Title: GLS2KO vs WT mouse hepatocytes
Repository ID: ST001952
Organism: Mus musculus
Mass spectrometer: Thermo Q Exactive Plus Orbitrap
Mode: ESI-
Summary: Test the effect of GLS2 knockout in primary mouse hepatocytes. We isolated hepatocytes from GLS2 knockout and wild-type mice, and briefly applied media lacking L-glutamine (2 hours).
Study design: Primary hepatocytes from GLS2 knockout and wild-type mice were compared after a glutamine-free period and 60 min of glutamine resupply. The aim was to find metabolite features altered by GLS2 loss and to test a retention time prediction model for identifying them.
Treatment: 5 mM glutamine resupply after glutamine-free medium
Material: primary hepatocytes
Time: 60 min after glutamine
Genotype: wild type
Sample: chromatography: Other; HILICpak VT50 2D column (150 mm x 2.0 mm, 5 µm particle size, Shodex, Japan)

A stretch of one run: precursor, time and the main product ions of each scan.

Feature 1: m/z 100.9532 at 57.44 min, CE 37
strong (>30%): 84.951

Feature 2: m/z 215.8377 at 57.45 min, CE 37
strong (>30%): 126.905 215.838
weak (<5%): 166.154

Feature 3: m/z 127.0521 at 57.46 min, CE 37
strong (>30%): 126.905
weak (<5%): 126.756 127.049

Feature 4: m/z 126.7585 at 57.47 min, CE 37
strong (>30%): 126.905
weak (<5%): 127.047

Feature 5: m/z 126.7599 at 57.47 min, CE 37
strong (>30%): 126.905
weak (<5%): 127.051

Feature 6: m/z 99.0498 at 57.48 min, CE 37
strong (>30%): 82.954
medium (5-30%): 99.050

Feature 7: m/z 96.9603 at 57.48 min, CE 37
strong (>30%): 96.960
weak (<5%): 56.619 61.308 63.350 79.958

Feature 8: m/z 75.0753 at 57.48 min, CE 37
strong (>30%): 72.993
medium (5-30%): 75.075

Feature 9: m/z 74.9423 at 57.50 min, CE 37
strong (>30%): 72.993
medium (5-30%): 74.941

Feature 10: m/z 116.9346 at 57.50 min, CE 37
strong (>30%): 73.030 116.935
weak (<5%): 52.977

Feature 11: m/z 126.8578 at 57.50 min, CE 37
strong (>30%): 126.905
weak (<5%): 127.048

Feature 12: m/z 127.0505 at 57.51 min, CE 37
strong (>30%): 126.905
weak (<5%): 127.051

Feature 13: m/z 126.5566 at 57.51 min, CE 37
strong (>30%): 126.905

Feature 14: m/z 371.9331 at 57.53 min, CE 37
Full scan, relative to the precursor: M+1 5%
strong (>30%): 126.905

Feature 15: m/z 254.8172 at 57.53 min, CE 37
strong (>30%): 126.905
medium (5-30%): 254.817
weak (<5%): 71.352

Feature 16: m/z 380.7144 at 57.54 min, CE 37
strong (>30%): 126.905
medium (5-30%): 380.715

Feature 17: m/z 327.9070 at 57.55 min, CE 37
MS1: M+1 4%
strong (>30%): 126.905

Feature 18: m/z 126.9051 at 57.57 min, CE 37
strong (>30%): 126.905

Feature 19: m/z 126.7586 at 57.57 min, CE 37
strong (>30%): 126.905
weak (<5%): 127.049

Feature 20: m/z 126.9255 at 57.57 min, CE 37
strong (>30%): 126.905
weak (<5%): 127.050

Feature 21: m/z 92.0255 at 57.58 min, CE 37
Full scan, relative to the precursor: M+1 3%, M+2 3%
strong (>30%): 65.014 92.025
medium (5-30%): 52.636 70.874 70.877
weak (<5%): 55.175 55.263

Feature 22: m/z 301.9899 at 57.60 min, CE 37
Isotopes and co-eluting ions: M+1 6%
strong (>30%): 126.905
weak (<5%): 102.056

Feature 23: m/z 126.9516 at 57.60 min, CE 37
strong (>30%): 126.905
weak (<5%): 127.052

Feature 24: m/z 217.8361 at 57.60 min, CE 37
strong (>30%): 126.905 217.836
weak (<5%): 51.812 51.898 53.189 63.188 74.511 120.769 125.697

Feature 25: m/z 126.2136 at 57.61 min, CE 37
strong (>30%): 72.554 126.215
medium (5-30%): 52.709 59.384 90.835 108.031

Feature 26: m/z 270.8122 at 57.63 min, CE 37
strong (>30%): 126.905

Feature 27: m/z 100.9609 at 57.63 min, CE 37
strong (>30%): 84.951

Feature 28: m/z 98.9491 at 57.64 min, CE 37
strong (>30%): 98.949
weak (<5%): 71.013 82.954

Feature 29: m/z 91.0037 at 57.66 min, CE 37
strong (>30%): 51.458 61.208 71.244 74.039

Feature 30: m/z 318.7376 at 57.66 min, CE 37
strong (>30%): 318.738
medium (5-30%): 126.905
weak (<5%): 76.012 225.249

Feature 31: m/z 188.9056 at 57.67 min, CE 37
strong (>30%): 174.890
medium (5-30%): 59.801 73.082 102.386 128.733 129.691 129.794

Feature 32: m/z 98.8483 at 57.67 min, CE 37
strong (>30%): 82.954

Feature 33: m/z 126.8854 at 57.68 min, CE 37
strong (>30%): 126.905

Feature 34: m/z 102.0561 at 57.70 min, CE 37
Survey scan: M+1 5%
strong (>30%): 102.056
medium (5-30%): 83.403

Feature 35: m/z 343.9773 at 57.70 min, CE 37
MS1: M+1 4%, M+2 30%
strong (>30%): 98.949
medium (5-30%): 126.905

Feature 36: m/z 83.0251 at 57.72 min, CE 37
strong (>30%): 83.025
medium (5-30%): 72.612
weak (<5%): 51.694 55.646 72.192 76.507

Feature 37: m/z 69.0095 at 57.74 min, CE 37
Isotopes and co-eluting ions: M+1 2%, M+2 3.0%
strong (>30%): 69.010
medium (5-30%): 55.915

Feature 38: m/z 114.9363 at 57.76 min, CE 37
strong (>30%): 114.936
weak (<5%): 51.552 72.388 80.114

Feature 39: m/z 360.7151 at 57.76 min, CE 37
strong (>30%): 126.905 360.716
medium (5-30%): 57.035 221.086

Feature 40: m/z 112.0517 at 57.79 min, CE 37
strong (>30%): 112.052

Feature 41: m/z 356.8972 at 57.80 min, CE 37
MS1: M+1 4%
strong (>30%): 126.905

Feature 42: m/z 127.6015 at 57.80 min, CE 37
strong (>30%): 56.843 72.337 108.651

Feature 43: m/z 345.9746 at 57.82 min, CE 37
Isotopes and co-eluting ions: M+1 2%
strong (>30%): 100.946
medium (5-30%): 51.589 75.676 85.309 128.146 131.630 185.278 189.505 280.989 315.596

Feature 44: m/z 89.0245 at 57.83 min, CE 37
strong (>30%): 61.719 72.521 83.873 89.025

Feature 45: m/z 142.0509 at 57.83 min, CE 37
strong (>30%): 82.555 142.053

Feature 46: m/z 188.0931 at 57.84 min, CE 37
strong (>30%): 70.819 72.046
medium (5-30%): 87.008 91.560 97.389 132.318 163.388

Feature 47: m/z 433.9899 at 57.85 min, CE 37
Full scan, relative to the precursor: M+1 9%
strong (>30%): 126.905
medium (5-30%): 71.486
weak (<5%): 71.483

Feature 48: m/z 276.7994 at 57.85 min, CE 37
strong (>30%): 126.905 276.799
medium (5-30%): 79.937 95.956

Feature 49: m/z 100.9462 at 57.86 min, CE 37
strong (>30%): 100.946
weak (<5%): 84.951

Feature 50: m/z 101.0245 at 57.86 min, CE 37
strong (>30%): 84.951

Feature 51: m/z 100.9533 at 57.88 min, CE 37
strong (>30%): 84.951
